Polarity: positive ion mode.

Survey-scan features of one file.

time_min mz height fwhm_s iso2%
2.30 277.103 1.0e4 2 -
2.30 353.218 3.9e3 4 -
2.30 323.096 2.0e3 3 -
2.31 136.062 1.1e4 7 -
2.31 320.079 3.4e3 7 -
2.31 241.999 2.9e3 2 -
2.32 130.016 2.9e3 4 -
2.33 346.223 1.3e4 2 -
2.33 297.091 8.7e3 2 -
2.33 447.990 2.3e3 2 -
2.33 596.981 2.0e3 2 -
2.33 448.239 2.4e3 2 -
2.34 159.092 3.7e3 3 -
2.34 117.057 3.2e3 2 -
2.34 302.195 3.1e3 4 -
2.34 306.039 2.8e3 2 -
2.34 372.999 2.5e3 2 -
2.34 227.078 2.3e3 2 -
2.34 205.097 1.0e4 2 -
2.34 622.328 8.8e3 3 -
2.34 622.075 6.7e3 3 -
2.34 170.059 6.0e3 2 -
2.34 289.049 5.9e3 2 -
2.34 498.064 4.2e3 3 -
2.34 132.080 3.7e3 2 -
2.34 115.053 3.1e3 2 -
2.34 498.262 2.8e3 2 -
2.34 258.130 2.6e3 4 -
2.34 631.815 2.4e3 3 -
2.34 302.080 2.3e3 2 -
2.34 142.065 2.1e3 2 -
2.35 497.861 3.3e3 3 -
2.35 178.133 2.2e3 8 -
2.35 245.917 2.3e3 4 -
2.35 414.904 2.0e3 2 -
2.36 708.358 7.3e3 2 -
2.36 590.315 3.6e3 3 -
2.36 263.928 3.0e3 29 -
2.36 566.686 3.0e3 3 -
2.36 654.338 2.4e3 2 -
2.36 146.976 2.1e3 5 -
2.37 566.888 4.5e3 2 -
2.37 708.107 4.3e3 2 -
2.37 567.089 3.8e3 3 -
2.37 717.846 2.2e3 3 -
2.37 567.291 2.2e3 2 -
2.37 574.479 2.1e3 3 -
2.37 195.963 2.8e3 6 -
2.38 386.628 2.1e3 3 -
2.38 441.331 1.0e4 2 -
2.38 221.169 8.8e3 1 -
2.38 219.899 2.0e3 4 -
2.39 70.012 6.6e3 124 -
2.39 236.070 4.8e3 5 -
2.39 114.091 4.6e3 3 -
2.39 245.914 2.3e3 5 -
2.39 307.933 2.0e3 7 -
2.40 186.035 3.4e3 66 -
2.40 271.916 4.1e3 8 -
2.40 437.260 3.2e3 2 -
2.41 176.554 3.6e3 100 -
2.41 346.222 2.0e3 3 -
2.42 257.975 1.2e4 7 -
2.42 282.907 4.4e3 7 -
2.42 281.055 5.1e3 2 -
2.42 89.506 3.1e3 130 -
2.42 255.003 2.4e3 5 -
2.43 139.987 4.6e3 22 -
2.43 282.903 4.2e3 3 -
2.44 177.112 2.7e3 3 -
2.44 133.085 2.5e3 3 -
2.45 155.152 9.0e3 2 -
2.46 155.155 8.4e3 3 -
2.46 316.210 4.7e3 2 -
2.46 260.925 2.3e3 19 -
2.46 202.013 8.5e3 136 -
2.46 201.109 3.5e3 2 -
2.46 195.959 2.8e3 5 -
2.46 240.965 2.1e3 15 -
2.47 216.089 2.2e3 5 -
2.47 307.933 2.0e3 3 -
2.48 218.151 8.1e3 83 -
2.48 297.154 3.5e3 2 -
2.48 325.146 3.2e3 3 -
2.48 245.914 2.6e3 4 -
2.48 301.119 6.4e3 5 -
2.48 271.916 4.6e3 16 -
2.48 146.029 2.7e3 102 -
2.49 236.070 4.6e3 14 -
2.49 218.974 3.4e3 39 -
2.49 256.954 3.1e3 26 -
2.49 230.138 2.0e3 7 -
2.50 384.770 1.1e4 2 -
2.50 258.130 2.5e3 6 -
2.51 269.126 1.4e4 2 -
2.51 188.069 3.3e3 3 -
2.51 259.974 2.1e3 5 -
2.52 448.836 1.3e4 2 -
2.52 318.877 1.1e4 1 -
2.52 188.919 1.1e4 1 -
2.52 88.023 9.7e3 1 -
2.52 231.907 8.2e3 27 -
2.52 151.035 7.6e3 127 -
2.52 100.111 6.2e3 1 -
2.52 491.828 6.1e3 2 -
2.52 77.039 4.6e3 2 -
2.52 216.950 3.3e3 44 -
2.52 428.000 2.7e3 3 -
2.52 228.936 2.4e3 2 -
2.52 461.809 2.4e3 2 -
2.52 464.807 2.2e3 1 -
2.52 169.045 8.3e3 146 -
2.52 126.989 5.6e3 262 -
2.52 362.758 2.5e3 2 -
2.52 339.068 2.4e3 72 -
2.53 585.373 1.0e4 2 -
2.53 293.190 4.0e3 3 -
2.53 236.073 4.2e3 3 -
2.53 124.041 2.7e3 72 -
2.53 245.917 2.5e3 4 -
2.53 308.955 2.3e3 45 -
2.53 255.010 2.1e3 11 -
2.54 282.907 4.5e3 5 -
2.54 195.086 9.4e3 2 -
2.54 168.023 2.8e3 20 -
2.56 130.158 6.0e3 4 -
2.56 258.979 2.4e3 17 -
2.56 147.090 6.3e3 3 -
2.57 272.933 1.1e4 45 -
2.57 279.133 8.6e3 2 -
2.57 230.889 3.2e3 51 -
2.57 241.995 3.2e3 6 -
2.58 257.975 1.3e4 8 -
2.58 256.954 3.2e3 3 -
2.59 255.006 2.2e3 3 -
2.59 450.761 2.1e3 2 -
2.59 247.952 2.1e3 18 -
2.59 358.204 4.7e3 3 -
2.60 246.170 5.7e3 3 -
2.60 369.170 4.3e3 3 -
2.60 282.903 4.2e3 3 -
2.60 236.992 3.3e3 3 -
2.60 341.179 3.2e3 2 -
2.60 386.152 2.8e3 3 -
2.61 770.567 6.5e3 3 -
2.61 661.060 5.1e3 3 -
2.61 834.244 4.6e3 3 -
2.61 177.138 3.6e3 7 -
2.61 678.924 3.4e3 3 -
2.61 924.886 3.3e3 2 -
2.61 661.205 3.2e3 3 -
2.61 791.913 2.7e3 3 -
2.61 924.476 2.7e3 2 -
2.61 177.949 2.6e3 3 -
2.61 770.395 2.4e3 3 -
2.61 621.322 1.3e4 2 -
2.61 621.447 1.1e4 2 -
2.61 993.503 1.0e4 3 -
2.61 993.704 1.0e4 2 -
2.61 709.652 9.9e3 3 -
2.61 827.754 9.1e3 2 -
2.61 621.196 8.9e3 2 -
2.61 710.509 8.9e3 2 -
2.61 770.734 8.7e3 2 -
2.61 621.571 8.4e3 3 -
2.61 660.775 7.7e3 3 -
2.61 660.917 7.6e3 2 -
2.61 993.303 7.6e3 3 -
2.61 993.905 7.6e3 2 -
2.61 834.415 6.4e3 3 -
2.61 660.633 5.7e3 3 -
2.61 652.805 4.8e3 3 -
2.61 994.106 4.8e3 2 -
2.61 834.253 4.8e3 3 -
2.61 679.209 4.3e3 3 -
2.61 792.079 4.2e3 3 -
2.61 679.069 4.1e3 3 -
2.61 578.303 4.1e3 2 -
2.61 578.429 3.9e3 3 -
2.61 578.178 3.7e3 2 -
2.61 621.070 3.5e3 2 -
2.61 679.356 3.3e3 3 -
2.61 771.232 3.3e3 3 -
2.61 715.503 3.3e3 3 -
2.61 791.905 3.2e3 3 -
2.61 924.677 3.2e3 3 -
2.61 578.555 3.0e3 3 -
2.61 621.822 3.0e3 2 -
2.61 993.104 2.8e3 3 -
2.61 660.489 2.5e3 3 -
2.61 694.927 2.5e3 2 -
2.61 792.408 2.4e3 2 -
2.61 715.215 2.3e3 2 -
2.61 661.346 2.3e3 2 -
2.61 925.075 2.3e3 3 -
2.61 695.073 2.2e3 2 -
2.61 147.034 2.1e3 3 -
2.61 679.498 2.0e3 3 -
2.62 770.575 5.1e3 3 -
2.62 715.643 2.9e3 3 -
